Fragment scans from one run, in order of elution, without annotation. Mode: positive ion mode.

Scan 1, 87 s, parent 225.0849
**strong [> 20 %]** 67.048 71.046 81.071 91.053 209.038

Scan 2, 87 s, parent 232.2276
**strong [> 20 %]** 133.092 160.079 161.082
**medium [5–20 %]** 146.054 146.063
**weak [≤ 5 %]** 70.068 88.075 119.034 132.079 133.047 150.067 176.103 232.226

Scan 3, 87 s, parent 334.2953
**strong [> 20 %]** 228.233 272.250
**medium [5–20 %]** 70.066 88.077 132.100 144.057 146.119 184.202 202.096 219.166 228.254 312.309 316.270 330.330

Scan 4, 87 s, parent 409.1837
**strong [> 20 %]** 169.023

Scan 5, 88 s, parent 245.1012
**strong [> 20 %]** 69.070 78.041 81.067 84.047 87.041 87.046 95.079 107.086 115.037 130.060 131.065 181.172 183.053 245.105

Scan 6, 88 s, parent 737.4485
**strong [> 20 %]** 136.064 719.413 719.443
**medium [5–20 %]** 61.009 119.034 335.105 560.397 560.427 719.383

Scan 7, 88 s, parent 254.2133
**strong [> 20 %]** 88.015 107.081 116.046

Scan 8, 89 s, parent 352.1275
**strong [> 20 %]** 176.062 236.071 307.103

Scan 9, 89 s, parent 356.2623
**strong [> 20 %]** 261.017 262.019
**medium [5–20 %]** 82.040 88.079 152.998 170.066 181.063 182.060 197.051 198.067 257.097 273.091 274.090 275.094

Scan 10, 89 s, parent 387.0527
**strong [> 20 %]** 84.038 87.021 95.084 97.096 101.037 111.115 112.042 116.011 130.041 226.250 226.258 238.241 284.230 284.270

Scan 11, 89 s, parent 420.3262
**strong [> 20 %]** 127.111 158.156 216.191 218.096 230.171 262.190 374.119

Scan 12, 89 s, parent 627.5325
**strong [> 20 %]** 203.180 341.286 627.525

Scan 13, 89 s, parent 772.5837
**strong [> 20 %]** 184.078 713.448

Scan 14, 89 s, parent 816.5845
**strong [> 20 %]** 184.074

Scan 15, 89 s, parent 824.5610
**strong [> 20 %]** 765.477 765.512 824.563
**medium [5–20 %]** 184.070

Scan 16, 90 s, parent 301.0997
**strong [> 20 %]** 89.059 97.031 136.061 137.064 137.071
**medium [5–20 %]** 45.029 45.036 75.024 90.059 123.111 134.085 138.060 283.288 301.102

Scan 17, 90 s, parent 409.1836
**strong [> 20 %]** 83.083 113.006 133.086 169.028 356.337

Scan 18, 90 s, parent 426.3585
**strong [> 20 %]** 85.024 367.258

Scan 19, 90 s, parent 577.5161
**strong [> 20 %]** 83.081

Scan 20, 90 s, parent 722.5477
**strong [> 20 %]** 364.243 722.557

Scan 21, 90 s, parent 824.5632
**strong [> 20 %]** 184.070 722.568 765.447 765.470 824.552

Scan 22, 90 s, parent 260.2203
**strong [> 20 %]** 57.068 58.995 67.053 70.064 71.087 72.080 81.071 86.093 143.118 157.067 214.165 242.238

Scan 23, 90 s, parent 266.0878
**strong [> 20 %]** 59.047 136.056
**medium [5–20 %]** 87.043

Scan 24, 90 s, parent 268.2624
**strong [> 20 %]** 59.044 98.984 117.055 133.045 136.066

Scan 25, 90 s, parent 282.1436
**strong [> 20 %]** 43.053 55.053 57.065 67.052 69.067 70.061 71.088 83.089 89.020 93.065 95.082 95.088 109.096 136.059

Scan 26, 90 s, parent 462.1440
**strong [> 20 %]** 341.024
**medium [5–20 %]** 340.993

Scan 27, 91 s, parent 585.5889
**strong [> 20 %]** 133.092 256.260

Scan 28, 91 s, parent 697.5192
**strong [> 20 %]** 133.078 514.449 638.422 638.464 638.486 682.558 697.515 697.526

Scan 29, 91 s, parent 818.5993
**strong [> 20 %]** 184.076 794.598

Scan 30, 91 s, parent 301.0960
**strong [> 20 %]** 136.061 137.061
**medium [5–20 %]** 45.030 57.070 63.005 89.055 90.061 97.028 105.015 138.066 147.017 148.026 148.036
**weak [≤ 5 %]** 58.071

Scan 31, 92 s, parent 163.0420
**strong [> 20 %]** 45.031 57.067 75.024 80.043 84.039 84.047 84.082 85.052 105.034 107.083 108.039 117.050 130.059 135.051

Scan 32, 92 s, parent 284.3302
**strong [> 20 %]** 211.073 284.330
**medium [5–20 %]** 45.032 57.074 60.078 89.064 136.058 181.072 193.076 210.066 221.062 238.099 239.069 247.244

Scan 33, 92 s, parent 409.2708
**strong [> 20 %]** 113.003 160.033 169.025 332.074

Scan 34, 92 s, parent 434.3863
**strong [> 20 %]** 87.044 89.055 133.084 134.090 135.086 177.110 417.245

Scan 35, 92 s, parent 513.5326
**strong [> 20 %]** 256.265 284.275 284.290

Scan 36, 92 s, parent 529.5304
**strong [> 20 %]** 102.090 256.251 256.260

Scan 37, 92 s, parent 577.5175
**strong [> 20 %]** 577.397 577.495 577.518 577.552

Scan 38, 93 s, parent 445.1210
**strong [> 20 %]** 136.057 147.063 341.022
**medium [5–20 %]** 73.043 89.059 145.022 228.243 274.051 298.098 373.163 382.103 406.372

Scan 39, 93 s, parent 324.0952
**strong [> 20 %]** 101.057 115.081 163.955 266.985 278.130

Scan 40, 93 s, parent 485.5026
**strong [> 20 %]** 133.108 256.274 256.287

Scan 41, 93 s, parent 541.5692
**strong [> 20 %]** 89.061 133.079 256.262 284.278 284.294 312.304 312.336 327.204 328.191 399.012

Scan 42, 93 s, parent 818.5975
**strong [> 20 %]** 184.076

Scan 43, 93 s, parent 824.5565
**strong [> 20 %]** 765.478 765.536 824.552
**medium [5–20 %]** 184.063 765.451 765.505

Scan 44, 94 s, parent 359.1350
**strong [> 20 %]** 45.032 57.031 59.047 59.991 71.045 72.077 73.030 88.014 116.049 117.056 243.079 243.096 285.100 341.361

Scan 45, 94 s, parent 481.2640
**strong [> 20 %]** 481.267
**medium [5–20 %]** 89.061 396.058

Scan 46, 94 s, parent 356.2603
**strong [> 20 %]** 261.024 262.026
**medium [5–20 %]** 67.054 69.066 136.064 141.074 152.994 154.000 182.068 252.274 261.037 262.046 273.093 330.363

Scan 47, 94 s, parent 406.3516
**strong [> 20 %]** 300.295 344.312 406.357
**medium [5–20 %]** 256.260 274.271 344.343 358.350

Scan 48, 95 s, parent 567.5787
**strong [> 20 %]** 256.253 338.320 338.356 567.578

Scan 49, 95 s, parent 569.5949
**strong [> 20 %]** 256.267 284.294 284.313 312.328 340.344 400.056

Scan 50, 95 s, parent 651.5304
**strong [> 20 %]** 184.076 217.053 267.268 335.097 474.326 474.359 651.525

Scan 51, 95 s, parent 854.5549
**strong [> 20 %]** 305.956 795.480 854.545

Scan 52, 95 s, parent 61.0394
**strong [> 20 %]** 44.015
**weak [≤ 5 %]** 43.031

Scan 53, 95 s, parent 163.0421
**strong [> 20 %]** 41.040 45.032 57.070 61.007 68.012 77.035 77.043 80.045 84.039 86.053 91.054 92.023 97.017 117.057

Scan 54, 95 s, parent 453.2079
**strong [> 20 %]** 453.205
**weak [≤ 5 %]** 62.978 89.056 133.081 133.092 227.204 240.148 421.189 421.207 435.357

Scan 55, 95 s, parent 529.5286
**strong [> 20 %]** 256.265 529.535
**medium [5–20 %]** 122.067 284.294

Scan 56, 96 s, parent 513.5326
**strong [> 20 %]** 256.265 284.299 513.535
**medium [5–20 %]** 228.218 228.235 312.329
**weak [≤ 5 %]** 89.055 89.063 95.084 133.084 134.093 200.197 312.354 328.201

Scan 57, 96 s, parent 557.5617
**strong [> 20 %]** 284.299 557.567
**medium [5–20 %]** 256.267 284.285 372.238 411.108 415.006 472.953 513.551
**weak [≤ 5 %]** 45.036 89.053 89.061 90.064 133.079

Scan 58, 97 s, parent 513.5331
**strong [> 20 %]** 256.258 284.292 513.538
**medium [5–20 %]** 228.233 312.331
**weak [≤ 5 %]** 89.059 133.089 177.114 200.201 312.304 312.349 327.201 328.193 367.080

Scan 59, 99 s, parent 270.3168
**strong [> 20 %]** 43.051 46.027 57.067 71.084 96.041 158.152 241.074 270.320

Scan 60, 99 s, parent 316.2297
**strong [> 20 %]** 58.065 95.086 106.080 116.067 212.234 270.219 298.251 298.275 298.304 316.229

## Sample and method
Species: Homo sapiens
Acquired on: ABI Sciex 6600 TripleTOF
Run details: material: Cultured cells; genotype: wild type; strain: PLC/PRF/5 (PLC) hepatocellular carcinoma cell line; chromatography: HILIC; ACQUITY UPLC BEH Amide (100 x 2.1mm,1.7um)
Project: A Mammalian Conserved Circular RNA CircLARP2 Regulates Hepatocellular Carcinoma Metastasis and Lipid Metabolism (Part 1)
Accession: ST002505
